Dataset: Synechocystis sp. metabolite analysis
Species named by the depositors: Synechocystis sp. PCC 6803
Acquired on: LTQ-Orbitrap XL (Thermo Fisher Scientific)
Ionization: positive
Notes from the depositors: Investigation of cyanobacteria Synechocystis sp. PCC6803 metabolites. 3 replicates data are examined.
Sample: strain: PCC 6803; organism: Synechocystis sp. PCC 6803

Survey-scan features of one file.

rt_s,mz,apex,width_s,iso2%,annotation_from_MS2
1830,304.8914,4.6e5,28,-,
1830,405.8241,3.1e5,19,-,
1830,302.9160,2.5e5,22,-,
1830,364.7975,2.5e5,16,-,
1830,182.9806,2.5e5,20,-,
1833,182.9851,3.2e7,27,5,
1833,287.8887,5.0e6,16,3,
1833,151.0352,2.4e6,8,-,
1833,328.9153,2.3e6,16,3,
1833,180.9898,2.1e6,16,20,
1833,183.9883,1.7e6,27,4,
1833,154.9902,1.1e6,22,6,
1833,183.9858,7.1e5,27,11,
1833,285.8934,6.5e5,16,7,
1833,326.9199,2.7e5,19,-,
1833,305.8992,2.7e5,16,-,
1833,407.8196,2.5e5,19,-,
1836,200.9957,2.3e6,25,-,
1836,153.0327,1.0e6,11,-,
1836,182.9816,4.4e5,25,-,
1841,255.9389,2.1e6,19,12,
1841,296.9654,9.5e5,19,14,
1841,155.5021,2.5e5,16,-,
1852,151.0353,1.8e7,19,15,
1852,272.9416,3.3e5,44,10,
1855,169.0458,3.1e6,19,-,
1855,152.0376,2.5e6,19,5,
1855,265.0155,1.8e6,38,27,
1855,223.9890,1.1e6,38,24,
1855,152.0382,9.5e5,14,13,
1855,239.0163,4.9e5,46,-,
1855,171.0434,4.7e5,55,-,
1855,241.9995,3.7e5,35,-,
1857,151.0352,1.9e7,35,14,
1860,152.0361,2.3e6,41,6,
1860,411.2031,9.7e5,74,-,
1863,547.9352,2.0e6,66,-,
1863,562.3360,9.3e5,67,-,
1863,170.0466,3.6e5,55,-,
1868,411.4537,9.6e5,74,-,
1868,548.9364,6.0e5,67,-,
1896,151.0353,7.4e6,15,-,
1896,153.0329,1.1e6,14,-,
1924,1118.7229,2.8e5,418,-,
1928,1146.7539,2.5e5,159,-,
1947,171.1492,8.8e5,238,-,
1950,821.4056,5.7e5,81,-,
1966,558.9197,2.8e5,65,-,
1969,171.1492,8.6e5,67,-,
1973,181.9882,1.5e6,23,-,
1973,195.0876,3.8e5,670,-,
1973,558.2529,3.4e5,23,-,
1973,419.1915,3.3e5,29,-,
1973,418.9415,2.6e5,26,-,
1979,158.9613,8.1e5,63,-,
1989,167.0128,6.3e6,10,-,
1995,553.2610,2.6e6,63,-,
1995,415.1975,1.9e6,66,-,
1995,415.4482,1.5e6,72,-,
1995,155.5048,4.3e5,31,-,
1995,214.9175,2.6e5,31,-,
1995,190.9651,2.5e5,23,-,
1998,167.0127,1.3e7,22,1,
1998,255.9441,1.4e6,31,2,
1998,570.3248,9.9e5,66,-,
1998,171.9917,9.4e5,44,-,
1998,213.0182,5.5e5,46,-,
1998,171.0057,2.7e5,40,-,
2000,185.0233,9.2e5,44,-,
2014,193.9737,3.0e5,46,-,
2061,171.1492,8.6e5,64,-,
2081,158.9613,1.0e6,73,-,
2093,186.9562,9.7e5,39,-,
2096,171.1492,8.5e5,19,-,
2105,376.0379,9.5e6,53,96,
2105,235.1804,9.2e6,688,1,C14H23N2O+
2105,380.0320,2.9e6,53,10,
2105,548.2693,9.5e5,150,-,
2105,415.6988,5.7e5,14,-,
2105,411.2031,5.3e5,18,-,
2105,411.4538,5.2e5,18,-,
2105,554.2637,2.5e5,21,-,
2127,1104.7056,3.2e5,9,-,
2205,540.6123,5.0e6,91,-,
2205,547.9351,8.7e5,148,-,
2205,1080.2177,6.5e5,73,-,
2205,1114.5519,4.6e5,78,-,
2208,548.6029,5.9e5,149,-,
2214,1101.6961,5.3e6,15,24,
2214,551.3514,7.7e5,103,-,
2279,1710.9727,7.4e5,16,23,
2302,535.6056,2.5e5,12,-,
2392,535.2709,5.5e5,83,-,
2446,534.9366,6.6e5,106,-,
2446,535.6052,3.0e5,36,-,
